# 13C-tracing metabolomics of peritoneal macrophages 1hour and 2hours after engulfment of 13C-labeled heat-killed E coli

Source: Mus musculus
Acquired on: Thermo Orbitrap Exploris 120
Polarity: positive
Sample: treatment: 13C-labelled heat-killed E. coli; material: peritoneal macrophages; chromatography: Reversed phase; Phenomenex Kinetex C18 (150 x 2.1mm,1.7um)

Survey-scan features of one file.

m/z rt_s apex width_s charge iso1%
237.182 217 3.8e4 10 - -
122.071 217 5.9e5 2 - -
136.087 217 3.8e5 2 - -
138.103 217 3.7e5 3 - -
129.066 217 2.2e5 2 - -
115.050 217 2.1e5 3 - -
194.140 217 2.0e5 5 - -
150.103 217 1.8e5 9 - -
137.082 217 1.3e5 5 - -
76.039 217 1.1e5 2 - -
134.071 217 9.2e4 3 - -
108.056 217 6.4e4 7 - -
147.067 217 6.0e4 2 - -
182.140 217 5.5e4 5 - -
143.082 217 4.2e4 16 - -
111.092 217 8.3e5 4 - -
101.071 217 8.3e5 2 - -
153.114 217 8.1e5 16 - -
112.087 217 8.0e5 4 - -
101.035 217 6.7e5 2 - -
151.098 217 5.3e5 9 1 8
99.092 217 3.6e5 2 - -
109.076 217 2.2e5 4 - -
131.082 217 2.2e5 2 - -
125.107 217 2.0e5 3 - -
70.065 217 1.7e5 3 - -
120.056 217 1.5e5 9 - -
101.108 217 1.4e5 3 - -
142.134 217 1.1e5 4 - -
139.098 217 1.0e5 4 - -
135.079 217 8.6e4 7 - -
144.113 217 5.5e4 4 - -
130.134 217 5.2e4 5 - -
119.037 217 4.6e4 5 - -
146.048 217 4.1e4 3 - -
130.098 217 3.9e4 9 - -
112.520 217 1.1e5 4 - -
689.497 217 5.1e4 5 - -
306.895 218 4.3e4 4 - -
217.120 218 1.0e5 5 - -
686.439 219 9.3e5 8 1 25
76.271 219 3.7e4 4 - -
706.496 219 1.4e5 6 - -
558.486 219 4.7e4 5 - -
720.512 219 4.7e4 5 - -
169.108 220 8.9e4 2 - -
391.284 220 7.3e5 2 1 19
76.160 220 1.0e5 6 - -
436.342 220 5.0e4 2 - -
668.596 220 4.3e4 7 - -
825.543 220 4.0e4 8 - -
454.293 220 3.7e4 2 - -
790.537 221 2.2e5 14 - -
78.724 221 1.8e5 4 - -
78.835 221 8.0e4 4 - -
721.507 221 7.7e4 4 - -
154.117 221 5.6e4 8 - -
149.023 221 4.1e4 2 - -
326.877 221 3.8e5 4 - -
793.526 221 3.5e5 4 1 44
736.544 221 2.0e5 4 1 42
180.124 221 1.5e5 16 - -
812.520 221 7.8e4 11 - -
394.864 221 6.5e4 4 - -
666.815 221 5.7e4 2 - -
145.986 221 2.0e5 6 - -
530.839 221 1.5e5 2 - -
702.864 221 8.9e4 2 - -
107.967 221 6.3e4 4 - -
759.223 221 6.2e4 5 1 74
524.826 221 6.0e4 1 - -
727.466 221 5.6e4 6 - -
412.853 221 5.5e4 2 - -
471.105 221 4.5e4 4 - -
688.446 221 4.2e4 6 - -
294.939 221 8.8e5 4 - -
116.144 221 8.6e5 4 1 8
416.373 221 3.6e5 2 1 27
566.889 221 2.5e5 2 - -
320.864 221 2.0e5 2 - -
434.324 221 1.8e5 2 - -
462.852 221 1.5e5 4 - -
118.123 221 1.2e5 3 - -
316.848 221 1.2e5 3 - -
243.942 221 1.0e5 3 - -
456.839 221 9.8e4 2 - -
178.159 221 8.6e4 6 - -
711.522 221 8.2e4 3 - -
764.575 221 8.0e4 3 1 52
164.043 221 7.7e4 9 - -
452.823 221 7.6e4 3 - -
461.285 221 6.1e4 2 - -
490.870 221 5.8e4 2 - -
598.827 221 5.7e4 3 - -
558.857 221 5.0e4 2 - -
145.979 221 4.2e4 3 - -
310.913 221 4.2e4 2 - -
588.798 221 3.9e4 2 - -
430.914 222 8.5e5 3 1 6
763.607 222 5.0e5 2 1 58
498.901 222 4.3e5 3 - -
420.885 222 3.7e5 3 - -
218.920 222 3.4e5 4 - -
352.898 222 3.3e5 3 - -
488.873 222 2.5e5 2 - -
121.966 222 2.4e5 4 - -
252.876 222 2.0e5 4 - -
184.889 222 1.9e5 5 - -
242.925 222 1.8e5 2 - -
229.137 222 1.8e5 11 - -
518.376 222 1.8e5 2 1 44
634.876 222 1.5e5 2 - -
388.851 222 1.5e5 3 - -
409.272 222 1.5e5 2 - -
473.318 222 1.3e5 2 - -
556.860 222 1.2e5 2 - -
194.118 222 1.2e5 2 - -
202.159 222 9.6e4 8 - -
103.956 222 9.6e4 4 - -
368.425 222 7.8e4 6 - -
750.562 222 6.6e4 2 - -
478.844 222 6.2e4 2 - -
378.901 222 6.1e4 2 - -
520.810 222 5.8e4 3 - -
692.835 222 5.6e4 2 - -
792.608 222 5.3e4 2 - -
242.848 222 5.2e4 4 - -
720.555 222 4.9e4 3 - -
327.877 222 4.9e4 2 - -
744.493 222 4.0e4 2 - -
344.866 222 3.9e4 2 - -
213.142 222 8.8e5 83 1 10
176.143 222 6.0e5 8 1 13
731.492 222 4.5e5 5 1 55
162.907 222 2.8e5 6 - -
164.143 222 2.2e5 25 - -
148.112 222 1.7e5 8 - -
223.180 222 1.3e5 2 - -
726.463 222 1.2e5 7 - -
354.895 222 1.2e5 3 - -
141.102 222 1.0e5 32 - -
495.300 222 9.0e4 2 - -
422.882 222 8.8e4 3 - -
824.538 222 8.6e4 4 - -
410.856 222 8.2e4 2 - -
624.848 222 8.1e4 2 - -
740.522 222 7.7e4 3 - -
298.882 222 6.8e4 3 - -
167.118 222 6.7e4 2 - -
171.186 222 6.6e4 2 - -
192.138 222 6.1e4 3 - -
862.558 222 6.0e4 2 - -
105.043 222 5.7e4 6 - -
105.954 222 5.6e4 5 - -
342.869 222 5.6e4 3 - -
75.609 222 5.5e4 6 - -
378.822 222 5.0e4 3 - -
663.454 222 9.4e5 8 1 46
774.542 222 4.3e5 4 1 45
136.112 222 3.0e5 18 - -
701.410 222 1.8e5 3 1 61
796.523 222 1.5e5 4 1 73
388.342 222 1.4e5 2 - -
793.547 222 1.2e5 3 - -
758.222 222 9.0e4 5 - -
108.081 222 8.9e4 5 - -
816.552 222 7.8e4 3 - -
204.175 222 5.0e4 5 - -
83.618 222 4.3e4 1 - -
118.086 223 5.9e5 2 - -
140.068 223 5.5e5 2 - -
768.554 223 4.8e5 6 1 52
700.528 223 2.3e5 4 - -
750.542 223 1.6e5 5 1 47
722.511 223 1.5e5 5 - -
82.053 223 1.5e5 15 - -
208.156 223 1.5e5 5 - -
909.547 223 1.3e5 3 1 61
791.541 223 1.2e5 12 - -
742.573 223 1.1e5 2 - -
158.096 223 1.1e5 2 - -
850.555 223 1.0e5 3 - -
861.532 223 9.3e4 3 - -
904.591 223 9.2e4 2 - -
749.536 223 8.8e4 5 - -
818.569 223 8.8e4 4 - -
834.527 223 7.5e4 2 - -
190.159 223 6.8e4 6 - -
766.537 223 6.7e4 3 - -
781.594 223 6.6e4 4 - -
773.626 223 6.4e4 4 - -
778.575 223 6.0e4 3 1 68
802.573 223 6.0e4 4 - -
84.510 223 5.8e4 1 - -
931.528 223 5.0e4 2 - -
860.614 223 4.9e4 1 - -
404.236 223 4.9e4 2 - -
864.511 223 4.2e4 2 - -
756.552 223 7.6e5 2 1 43
796.586 223 2.8e5 5 - -
169.145 223 2.3e5 2 - -
152.118 223 2.1e5 3 - -
78.175 223 2.1e5 4 - -
834.602 223 1.9e5 3 - -
249.915 223 1.9e5 2 - -
345.897 223 1.8e5 2 - -
835.667 223 1.7e5 3 1 50
792.590 223 1.7e5 3 1 62
746.572 223 1.7e5 6 1 46
766.574 223 1.6e5 2 - -
781.556 223 1.6e5 2 - -
413.885 223 1.6e5 1 - -
317.903 223 1.5e5 1 - -
830.568 223 1.3e5 2 1 45
795.574 223 1.2e5 5 - -
810.527 223 1.0e5 3 1 53
790.572 223 9.6e4 2 - -
828.552 223 8.4e4 2 - -
836.615 223 6.8e4 3 - -
80.618 223 6.8e4 1 - -
856.584 223 5.9e4 2 - -
789.620 223 5.7e4 2 - -
90.507 223 6.8e5 1 - -
768.589 223 5.5e5 3 - -
122.071 223 4.9e5 2 - -
99.092 223 4.2e5 1 - -
155.129 223 4.0e5 2 - -
113.107 223 4.0e5 1 - -
222.954 223 2.2e5 1 - -
125.107 223 2.0e5 2 - -
70.065 223 1.7e5 2 - -
115.087 223 1.5e5 3 - -
277.910 223 1.5e5 2 - -
833.587 223 1.4e5 2 - -
196.156 223 1.2e5 2 - -
816.589 223 1.1e5 2 - -
154.097 223 1.0e5 11 - -
750.624 223 8.7e4 2 - -
127.087 223 8.2e4 3 - -
504.343 223 7.1e4 2 - -
335.869 223 6.4e4 1 - -
837.547 223 6.2e4 2 - -
754.062 223 5.7e4 4 - -
244.181 223 9.4e5 1 - -
216.150 223 9.3e5 1 - -
221.201 223 7.0e5 1 - -
242.165 223 6.0e5 1 - -
270.197 223 4.7e5 1 - -
100.112 223 2.3e5 4 - -
306.895 223 2.2e5 1 - -
207.186 223 1.8e5 1 - -
397.325 223 1.3e5 1 - -
382.927 223 1.2e5 1 - -
818.606 223 1.0e5 2 - -
772.526 223 9.5e4 4 - -
762.528 223 8.7e4 1 - -
381.330 224 1.4e5 3 - -
758.571 224 9.4e5 4 1 37
786.602 224 7.9e5 4 1 49
354.932 224 7.9e5 3 - -
224.989 224 7.7e5 4 - -
174.956 224 7.2e5 1 - -
101.011 224 6.8e5 3 - -
315.929 224 6.3e5 2 - -
810.602 224 5.8e5 4 1 66
813.685 224 5.3e5 4 1 52
101.010 224 4.8e5 2 - -
794.607 224 3.9e5 4 1 46
744.591 224 3.9e5 4 - -
720.591 224 3.0e5 4 - -
811.669 224 2.9e5 5 - -
343.924 224 2.4e5 2 - -
770.607 224 2.3e5 5 - -
718.539 224 2.2e5 4 - -
794.570 224 2.2e5 4 - -
399.286 224 1.7e5 2 - -
100.957 224 1.5e5 1 - -
292.913 224 1.4e5 1 - -
398.842 224 1.3e5 1 - -
69.994 224 6.6e5 3 - -
114.558 224 6.2e5 2 - -
190.978 224 6.2e5 2 - -
383.789 224 6.0e5 2 2 54
169.046 224 5.2e5 2 - -
142.984 224 3.6e5 2 - -
221.994 224 3.2e5 5 - -
178.982 224 3.1e5 2 - -
412.741 224 2.7e5 3 - -
102.553 224 2.6e5 3 - -
431.214 224 2.5e5 2 - -
434.298 224 2.5e5 3 - -
322.888 224 2.5e5 2 - -
317.925 224 2.5e5 2 - -
404.743 224 2.3e5 2 - -
380.251 224 2.3e5 3 - -
785.590 224 2.2e5 4 - -
124.964 224 2.1e5 3 - -
298.966 224 2.0e5 2 - -
286.906 224 1.9e5 2 - -
446.735 224 1.7e5 2 - -
359.877 224 1.5e5 1 - -
291.890 224 8.4e5 2 - -
284.911 224 5.3e5 2 - -
83.536 224 5.1e5 2 - -
102.509 224 4.4e5 2 - -
92.005 224 3.9e5 3 - -
176.952 224 3.8e5 2 - -
79.997 224 3.8e5 3 - -
74.531 224 3.2e5 3 - -
133.975 224 3.0e5 8 - -
70.991 224 2.8e5 3 - -
134.032 224 2.1e5 2 - -
331.916 224 2.1e5 4 - -
133.030 224 1.7e5 4 - -
320.908 224 1.1e5 1 - -
334.912 225 8.7e5 2 - -
163.990 225 7.3e5 1 - -
211.011 225 7.2e5 2 - -
187.981 225 7.0e5 3 - -
94.547 225 6.9e5 2 - -
123.041 225 6.8e5 2 - -
391.778 225 6.7e5 1 2 63
435.306 225 5.7e5 3 2 51
163.965 225 5.6e5 2 - -
421.277 225 5.1e5 3 2 72
134.530 225 4.8e5 3 - -
133.031 225 4.6e5 3 - -
182.022 225 3.8e5 3 - -
213.010 225 3.3e5 1 - -
157.989 225 3.1e5 4 - -
128.019 225 3.1e5 2 - -
261.465 225 3.0e5 4 - -
175.480 225 3.0e5 3 - -
144.989 225 2.7e5 2 - -
426.756 225 2.6e5 2 - -
436.303 225 2.4e5 2 - -
169.984 225 2.4e5 3 - -
295.881 225 2.4e5 2 - -
178.949 225 2.3e5 3 - -
120.536 225 2.2e5 4 - -
113.515 225 2.1e5 2 - -
116.972 225 1.8e5 2 - -
201.973 225 1.3e5 2 - -
371.265 225 9.3e5 2 2 34
68.993 225 7.1e5 1 - -
352.291 225 7.0e5 4 2 61
120.526 225 6.5e5 4 - -
91.006 225 6.4e5 2 - -
293.885 225 5.5e5 2 - -
112.967 225 5.2e5 3 - -
70.013 225 4.5e5 3 - -
98.961 225 4.4e5 3 - -
92.006 225 4.4e5 2 - -
208.015 225 4.1e5 2 - -
422.735 225 4.0e5 3 2 38
92.004 225 3.9e5 2 - -
145.981 225 3.9e5 2 - -
102.533 225 3.2e5 3 - -
309.900 225 3.2e5 2 - -
88.004 225 3.1e5 4 - -
273.917 225 3.1e5 1 - -
93.503 225 2.9e5 3 - -
395.756 225 2.9e5 3 - -
144.957 225 2.8e5 2 - -
74.032 225 2.5e5 2 - -
210.013 225 2.5e5 2 - -
399.266 225 2.2e5 3 - -
431.714 225 1.9e5 1 - -
163.491 225 1.8e5 3 - -
721.594 225 1.3e5 3 - -
836.544 225 1.3e5 5 - -
701.560 225 1.1e5 4 - -
108.518 225 9.1e5 3 - -
92.504 225 8.7e5 4 - -
143.997 225 7.5e5 2 - -
271.917 225 7.3e5 2 - -
472.246 225 7.2e5 2 2 41
153.993 225 7.1e5 2 - -
101.012 225 7.0e5 3 - -
78.999 225 6.3e5 3 - -
132.032 225 6.1e5 2 - -
91.028 225 6.0e5 3 - -
140.962 225 5.9e5 3 - -
104.030 225 5.8e5 3 - -
82.022 225 4.0e5 2 - -
215.983 225 3.9e5 2 - -
307.900 225 3.6e5 2 - -
160.984 225 3.6e5 4 - -
291.885 225 3.1e5 3 - -
433.298 225 2.9e5 2 - -
206.020 225 2.9e5 3 - -
482.361 225 2.8e5 4 - -
326.937 225 2.7e5 2 - -
83.039 225 2.6e5 2 - -
463.259 225 2.6e5 2 2 73
425.749 225 2.4e5 3 - -
423.733 225 2.2e5 3 - -
147.952 225 2.1e5 3 - -
473.244 225 2.1e5 2 - -
119.957 225 2.0e5 4 - -
